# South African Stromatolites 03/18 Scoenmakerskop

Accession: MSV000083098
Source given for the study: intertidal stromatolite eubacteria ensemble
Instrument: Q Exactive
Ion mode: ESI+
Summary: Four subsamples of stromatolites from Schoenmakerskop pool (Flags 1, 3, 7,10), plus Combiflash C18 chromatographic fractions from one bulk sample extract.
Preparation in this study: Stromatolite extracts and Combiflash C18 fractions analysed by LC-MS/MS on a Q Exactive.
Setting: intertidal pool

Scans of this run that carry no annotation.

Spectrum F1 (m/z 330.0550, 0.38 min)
102.9829, 5; 117.8812, 4; 136.0618, 86; 146.9987, 17; 148.0064, 40; 149.0141, 8; 158.9448, 4; 164.0016, 46; 174.9023, 4; 179.9964, 27; 184.0907, 28; 191.0490, 100; 191.9964, 98; 192.0565, 40; 206.0728, 8; 207.0801, 21; 226.9928, 28; 242.9870, 88; 251.0704, 67; 267.0655, 23; 286.0654, 7; 330.0548, 78

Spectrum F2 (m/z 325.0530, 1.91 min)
261.0107, 32; 279.0212, 100; 284.0263, 10; 297.0319, 9; 302.0369, 20; 320.0483, 3

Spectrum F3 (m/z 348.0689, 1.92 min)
261.0105, 33; 279.0213, 100; 284.0265, 13; 297.0315, 8; 302.0372, 22

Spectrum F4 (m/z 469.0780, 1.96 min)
224.9895, 3; 243.0027, 2; 261.0100, 31; 279.0213, 100; 297.0322, 10; 301.6863, 3; 331.0688, 4; 349.0783, 61; 367.0890, 26; 372.0963, 4; 429.0360, 6; 435.4458, 3; 447.0455, 17

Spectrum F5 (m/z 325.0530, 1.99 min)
243.0008, 2; 261.0106, 29; 279.0212, 100; 284.0265, 11; 297.0320, 8; 301.9981, 2; 302.0370, 20; 320.0462, 4

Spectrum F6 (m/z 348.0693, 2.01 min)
261.0106, 35; 279.0213, 100; 284.0266, 15; 297.0317, 8; 302.0372, 25

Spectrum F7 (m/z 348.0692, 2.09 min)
261.0106, 31; 279.0213, 100; 284.0266, 12; 297.0320, 8; 302.0373, 20

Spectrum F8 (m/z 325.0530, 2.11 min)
261.0107, 30; 279.0213, 100; 284.0270, 11; 297.0316, 6; 301.9984, 2; 302.0368, 22; 320.0476, 3

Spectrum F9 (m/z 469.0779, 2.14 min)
261.0102, 30; 279.0211, 100; 284.0264, 3; 297.0335, 10; 302.0352, 2; 349.0785, 45; 367.0890, 18; 429.0374, 6; 447.0456, 24

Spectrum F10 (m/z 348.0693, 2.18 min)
261.0107, 34; 279.0214, 100; 284.0268, 14; 297.0320, 8; 302.0375, 22

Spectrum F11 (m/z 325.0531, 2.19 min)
243.0002, 2; 261.0107, 30; 279.0213, 100; 284.0266, 11; 297.0324, 8; 301.9977, 3; 302.0371, 22; 320.0475, 4

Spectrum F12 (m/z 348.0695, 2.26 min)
261.0105, 32; 279.0212, 100; 284.0265, 14; 297.0317, 8; 302.0373, 24
